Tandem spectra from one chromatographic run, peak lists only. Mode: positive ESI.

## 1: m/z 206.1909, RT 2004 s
188.1840:100
178.1664:73
164.1759:59
189.0940:42
109.1271:30
126.1602:21
121.0416:15
124.1261:13
150.1730:10
163.1754:10
149.1482:9
161.1083:8
96.1271:6
146.0032:4

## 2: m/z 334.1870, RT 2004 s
316.2315:100
317.2053:33
274.1287:25
149.0190:19
171.1432:17
115.0557:16
100.9352:15
169.0323:14
97.1138:14
113.0001:12
123.0869:11
167.1616:11
288.2164:9
299.2407:9
234.1206:8
306.2391:7
292.0853:7
276.2098:6
179.1530:6
99.0832:6
271.2511:6
257.1643:6
111.0770:5
256.1768:5
192.1220:5
157.0977:5
315.2358:5
298.2829:5

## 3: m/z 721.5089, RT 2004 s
703.5668:100
702.5645:63
661.6190:62
660.9115:29
685.6367:17
704.6228:15
591.4807:12
684.6527:11
665.4641:10
658.6067:10
675.5850:7
605.4394:7
632.7190:7
686.6345:7
647.3694:7
633.5206:6
659.5552:6
663.5591:6
603.6926:6
646.5469:5
664.6794:5
589.5332:5
521.4037:4
643.6201:4
621.6791:4
547.5508:4
617.5645:4
689.4836:4

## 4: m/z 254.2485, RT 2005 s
236.1818:100
136.9676:33
237.1985:30
155.0334:29
194.2336:27
196.1660:22
168.0724:22
182.1425:21
208.1673:11
197.1799:10
212.1568:10
138.0850:7
123.1617:7
156.0717:7
195.1759:7
169.1964:6
150.1593:6
218.2031:6
180.2106:6
219.2320:5
220.2455:5
226.1737:5
210.2274:4
222.2392:4
139.1169:4
111.1515:3
124.0683:3
121.1106:3

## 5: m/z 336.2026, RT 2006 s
318.2581:100
319.2290:29
300.2538:14
276.1642:13
123.0713:10
290.2723:9
164.1583:8
137.0487:8
278.2379:7
237.2729:7
115.1435:7
262.1761:6
294.3455:6
317.2739:5
179.1890:5
222.2098:5
169.0858:5
180.1677:4
293.2450:4
248.1414:4
97.1063:4
301.1538:4
308.2979:4
234.1404:4
182.1600:3
138.1303:3
167.1937:3
261.0856:3

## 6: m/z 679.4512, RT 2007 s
661.5366:100
623.3199:57
660.9264:30
662.4836:25
605.4392:10
567.2563:10
607.2507:7
619.5372:4
551.2565:3
643.5319:3
618.6760:2

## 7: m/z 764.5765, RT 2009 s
746.6425:100
747.6182:33
745.6913:22
704.6000:16
728.6796:14
729.5745:14
662.8340:10
727.9433:8
718.4561:8
706.6158:7
676.6743:6
705.7656:6
702.7008:6
703.8181:5
675.5308:5
630.6246:5
666.6232:5
690.7127:5
558.3167:5
548.4199:4
561.5381:4
730.6664:4
487.8409:4
576.5510:4
702.0394:4
681.7518:4
623.6094:4
689.6313:4

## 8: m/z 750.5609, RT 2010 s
732.6420:100
731.6306:69
733.5103:43
714.6752:23
690.5167:22
687.8569:13
715.5455:13
663.5199:12
713.6976:11
662.6201:10
704.7145:10
688.8426:10
691.6453:10
689.5587:9
672.6785:8
716.4003:8
674.5726:8
696.6840:7
617.7575:6
692.6801:6
664.7316:5
648.5832:5
601.5035:5
661.4562:5
675.6284:5
369.3841:5
705.6874:5
620.6239:5

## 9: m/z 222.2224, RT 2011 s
204.1588:100
180.0900:34
205.2211:10
162.1625:8
161.1434:7
124.0935:5
109.1089:5
125.1339:5
123.0888:5
208.0934:5
207.1459:4
110.1049:3

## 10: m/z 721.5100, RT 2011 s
703.6095:100
661.3802:83
702.5794:57
704.5878:22
685.7490:14
665.4028:12
647.4497:10
658.7391:10
675.6877:9
684.7570:9
659.7124:8
633.4814:8
662.7674:7
663.5983:7
591.4725:6
603.5479:6
646.6127:5
667.6671:5
632.5671:4
677.5402:4
601.5281:4
643.6047:4
645.5934:4
664.5821:4
184.0681:4
519.4083:4
419.3658:4
686.7257:4

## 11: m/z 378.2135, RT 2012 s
360.2827:100
318.2397:20
361.1803:19
359.6719:15
342.1936:11
290.2183:9
320.3214:9
97.0795:8
123.1238:8
332.2725:6
321.3026:5
316.2557:5
224.2030:5
315.2969:5
265.3328:4
115.0985:4
346.4078:4
248.1627:4
343.3021:4
279.2216:4
121.1516:4
304.2177:4
219.1887:4
213.0469:4
336.2195:4
303.3096:4
157.1182:4
220.1503:3

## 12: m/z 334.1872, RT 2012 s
316.2343:100
317.1123:34
274.1883:13
149.0807:13
97.0226:13
101.0630:12
292.2382:12
113.1048:11
123.1134:11
298.1682:11
115.0817:9
171.1526:9
167.0353:8
169.1350:8
299.2758:8
276.2062:8
109.1304:7
178.0595:7
164.1833:6
306.2309:6
235.1983:6
263.2532:5
81.0565:5
256.1767:5
288.2218:5
155.0505:5
180.1290:5
99.0857:4

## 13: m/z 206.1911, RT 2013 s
188.0500:100
189.0640:96
164.1650:41
127.1486:33
148.0905:26
178.1513:20
163.1940:20
160.1509:15
150.0558:14
135.0824:12
81.1106:9
97.0416:8
176.0911:7
109.1318:6
122.1336:6
108.0276:4

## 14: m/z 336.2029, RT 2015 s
318.2133:100
319.1861:24
276.1431:14
222.2257:12
123.0982:11
300.3230:11
317.3569:9
164.1711:9
290.1572:9
137.0138:9
278.2862:8
277.3245:8
204.1561:8
237.1572:6
168.9528:5
191.9755:5
262.2708:5
308.3053:5
178.1349:4
124.1292:4
182.1884:4
258.2476:4
301.2266:4
251.2051:4
162.1332:4
219.2499:3
292.2560:3
218.1250:3

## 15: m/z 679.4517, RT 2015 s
661.5176:100
623.3474:55
662.4732:22
660.8041:19
567.2729:10
605.3113:10
607.5899:5
619.5717:4
551.2526:4
606.9758:2
621.8131:2
643.5837:2

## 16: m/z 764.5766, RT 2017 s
746.6545:100
745.7663:72
747.7512:36
728.6445:29
729.5928:28
703.9505:26
704.7554:22
634.5801:11
604.4462:9
727.8906:9
619.0404:9
575.3544:8
711.7080:8
720.6852:7
689.8030:7
677.6689:7
690.6442:7
546.8644:6
532.4431:6
718.7853:6
448.4716:6
686.7811:6
676.6746:6
710.7223:5
718.1257:5
256.1478:5
606.3693:5
672.7963:5

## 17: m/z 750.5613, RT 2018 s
732.6153:100
731.6179:51
733.7228:26
690.5782:16
689.6283:13
714.6055:11
715.6151:10
663.5468:10
705.4918:6
632.4062:6
713.6884:6
692.6814:5
650.3969:5
662.9182:5
578.5662:5
673.6411:5
603.6520:5
659.5486:4
617.5999:4
637.4474:4
691.7324:4
661.9188:4
687.7692:4
687.1559:4
704.6858:3
688.7634:3
561.4568:3
629.8316:3

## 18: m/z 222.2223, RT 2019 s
204.0712:100
180.0784:45
164.1422:37
152.1334:34
205.1273:18
149.0765:14
124.1134:12
127.0870:11
160.1484:10
179.0365:10
113.1416:8
136.0690:8
194.1629:6
134.0774:5
178.0445:4
149.9828:4
163.1584:3
82.0810:2

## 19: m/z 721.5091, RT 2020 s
661.3077:100
703.5707:99
702.6205:79
704.5379:23
685.7032:23
665.3851:15
633.6063:10
591.3754:10
647.5911:9
684.6063:8
605.4732:8
658.6598:7
659.7308:7
663.5295:7
664.7196:7
675.6368:7
589.4232:7
677.6194:7
643.4669:6
686.7256:5
632.7016:5
531.4164:5
184.0428:5
403.2777:4
667.7299:4
621.6178:4
646.7518:4
645.4698:4

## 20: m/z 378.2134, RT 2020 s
360.3410:100
361.3346:19
318.2427:17
343.3299:11
359.4251:9
248.2801:8
320.2676:7
123.0935:6
304.2996:6
332.2635:6
316.2936:6
222.2155:5
99.1217:5
322.2745:5
115.1363:5
290.1555:5
336.3383:5
219.9270:4
250.2310:4
319.3251:4
164.1977:4
264.3155:4
195.1552:4
190.0593:3
334.2879:3
218.2631:3
215.0957:3
165.2142:3

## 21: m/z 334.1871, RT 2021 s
316.2819:100
317.3310:32
113.1022:18
274.1677:15
171.0854:12
97.1321:12
101.1215:11
123.1610:11
164.2039:10
180.1617:9
299.1780:9
169.2022:8
166.9350:8
204.2591:8
292.0354:7
276.2902:7
257.1870:7
202.1986:5
145.0243:5
275.2296:5
163.1456:5
155.1447:5
271.1248:4
306.2719:4
151.1548:4
181.2070:4
137.1208:4
265.0603:4

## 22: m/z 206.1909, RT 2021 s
188.1954:100
189.1214:34
164.2077:30
107.0909:14
109.1053:14
148.1798:13
136.1703:10
178.1660:7
150.0983:7
162.0892:7
94.0474:6
133.0766:5
146.0711:4
160.1041:3

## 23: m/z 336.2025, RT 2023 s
318.1758:100
319.2853:29
164.1562:14
276.1820:14
278.1960:11
222.1938:11
300.1968:11
301.1505:10
137.0762:8
248.2656:7
294.2312:6
182.2206:6
204.1783:5
123.1227:5
274.3078:5
162.1454:5
290.2057:5
279.2871:5
277.2064:5
97.1282:4
258.2309:4
101.1292:4
208.9220:4
115.1350:4
250.2417:4
151.1568:4
194.2422:4
181.1620:3

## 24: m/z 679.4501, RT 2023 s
661.4978:100
623.2955:54
662.4500:22
660.8020:19
605.4112:10
567.2432:9
607.3845:7
619.5096:4
643.5198:3
551.3316:2

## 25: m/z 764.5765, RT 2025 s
746.6639:100
745.7142:39
747.5879:35
704.4852:26
728.5271:24
706.5596:12
702.9360:9
703.7763:8
634.4490:8
729.6315:8
716.6730:7
720.6010:7
690.6519:6
434.2033:6
366.2397:6
673.5820:6
663.4147:6
722.2524:5
718.8201:5
332.3933:5
501.4527:5
700.7859:4
675.6663:4
718.0714:4
688.8879:4
604.4939:4
450.4282:4
427.2415:4

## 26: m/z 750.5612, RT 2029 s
732.6181:100
731.6010:45
733.5192:28
690.6724:27
714.7147:21
689.6553:15
663.5198:13
675.7090:8
687.6484:8
661.6859:7
601.4423:6
714.0195:6
617.5883:6
715.6965:6
730.6688:6
704.4291:6
662.5270:5
651.7562:5
575.6240:5
622.5164:5
672.6619:5
697.6086:4
734.5692:4
463.5679:4
633.5580:4
632.5225:4
659.9603:4
676.7056:4

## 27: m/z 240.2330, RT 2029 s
222.1036:100
223.2533:80
180.1275:62
150.1640:38
194.1826:34
206.1925:28
154.1242:25
152.1853:22
198.0892:19
141.1452:18
207.1281:14
123.1566:14
155.2043:13
212.2308:13
136.1661:12
166.1848:12
156.1035:11
169.1479:11
96.9692:7
98.1036:7
165.1694:5
113.0992:5
195.2308:4
138.0853:4
140.1531:4
149.1902:4
181.0897:3
96.1327:3

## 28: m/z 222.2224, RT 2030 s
204.1575:100
180.2326:35
166.2107:15
194.1928:15
152.1418:14
179.1552:8
165.1544:8
164.2109:6
163.1637:6
135.0997:6
69.0178:5
120.0955:5
176.1770:5
137.1710:5
133.0158:4
177.9799:4
138.0503:3
161.0830:2

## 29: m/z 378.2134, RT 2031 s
360.2683:100
318.2605:18
361.3107:17
342.2498:8
343.3031:7
336.2554:5
290.3158:5
99.0906:5
320.3869:5
115.1180:4
334.3289:4
280.2699:4
97.0834:4
332.2752:4
123.0092:4
219.2168:3
122.0880:3
154.0542:3
194.2004:3
137.1088:3
262.2609:3
181.1431:3
289.3099:2
168.1944:2
222.2514:2
212.2333:2
300.3609:2
125.0899:2

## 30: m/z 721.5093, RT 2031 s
703.6185:100
702.7110:80
661.5625:76
660.8691:26
685.6407:20
704.5473:19
665.4171:10
605.3019:10
675.7032:10
658.6818:10
684.6125:9
633.5974:9
686.8437:8
591.4232:8
647.3976:8
475.4326:8
643.5769:7
659.6061:7
664.6483:7
533.3842:7
663.6614:7
701.7860:7
632.8138:6
531.4778:6
491.4130:6
184.1469:5
677.5932:5
573.4311:5

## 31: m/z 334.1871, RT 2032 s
316.2675:100
317.2501:26
274.2323:21
123.0497:14
115.1032:12
171.0586:11
299.1683:11
149.1117:10
101.0963:10
109.1373:9
111.1327:9
306.1283:8
161.1926:8
276.2511:8
113.0833:8
169.0368:7
137.1613:7
204.1476:7
206.1972:7
164.1245:6
220.1568:6
99.1197:6
257.1173:6
288.2888:6
298.2268:5
275.2444:5
131.1022:5
243.0622:5

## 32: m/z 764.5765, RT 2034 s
746.6339:100
747.6782:42
745.8059:39
704.7378:16
729.7595:11
728.7252:9
704.0758:7
727.8946:6
676.6227:6
634.3545:6
706.4648:6
690.6353:6
701.6407:5
518.5218:5
630.7924:5
649.6810:5
675.7230:5
190.0549:4
643.6378:4
506.4944:4
530.5153:4
705.6949:4
688.6227:4
702.6145:4
689.7610:3
616.5618:3
648.5652:3
631.8929:3

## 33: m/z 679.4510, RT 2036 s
661.5197:100
623.4163:48
662.4684:24
660.7889:20
567.2226:10
605.4047:9
622.7855:9
607.4175:5
619.4648:3
643.6204:3
551.4716:2

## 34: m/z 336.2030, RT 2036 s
318.2569:100
319.1264:30
276.1709:14
300.2083:14
123.0891:13
277.2671:11
222.1463:9
137.0242:9
278.2896:9
317.2426:9
301.1952:7
115.0687:6
95.1020:6
124.1345:6
258.0739:5
292.1821:5
308.3205:5
290.2892:5
164.0954:5
220.1635:4
180.1219:4
294.2237:4
182.2346:4
169.1061:4
289.2468:4
179.0306:4
109.1385:3
218.2129:3

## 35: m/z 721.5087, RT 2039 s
703.5681:100
702.6208:77
661.5415:71
660.7679:20
704.5266:19
685.5371:15
665.3973:12
684.6406:11
675.6478:10
647.5305:9
664.5822:8
646.5733:7
591.3842:7
633.5470:6
449.2037:6
632.6917:6
643.5432:6
603.4086:6
686.3416:5
505.4711:5
659.7352:5
605.5081:5
589.4445:5
617.6017:5
577.6298:5
658.7104:5
674.7512:4
575.4702:4

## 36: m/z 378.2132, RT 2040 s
360.2256:100
361.3026:19
318.3057:15
342.3057:11
332.2838:9
111.1236:9
290.2107:7
248.2495:7
262.2460:6
279.0714:6
320.0523:5
113.1194:5
220.2698:5
123.0686:5
350.4317:4
99.0794:4
152.1281:4
306.2168:4
101.1090:4
316.2946:4
210.2056:4
178.1300:4
166.1449:4
121.1427:4
151.1148:4
336.2601:4
359.3017:4
115.1469:4

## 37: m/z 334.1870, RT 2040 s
316.2838:100
317.1668:35
274.2737:19
171.1318:15
101.0598:14
109.0453:14
299.1432:12
149.1474:11
115.0946:10
257.1743:10
298.1046:10
276.2183:9
97.1339:9
167.1138:8
292.2463:7
262.2544:6
141.1640:6
164.2092:6
220.1956:6
204.2367:6
180.1677:6
99.1250:5
169.0672:5
288.2715:5
270.2091:5
165.1299:5
183.2231:5
290.2314:5

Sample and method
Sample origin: Homo sapiens
Acquired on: LTQ Orbitrap Velos
Study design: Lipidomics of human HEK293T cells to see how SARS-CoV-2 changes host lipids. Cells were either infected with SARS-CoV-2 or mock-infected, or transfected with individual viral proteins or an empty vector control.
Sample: material: cells; time: 24 h; treatment: mock infection; strain: HEK293T-ACE2
Data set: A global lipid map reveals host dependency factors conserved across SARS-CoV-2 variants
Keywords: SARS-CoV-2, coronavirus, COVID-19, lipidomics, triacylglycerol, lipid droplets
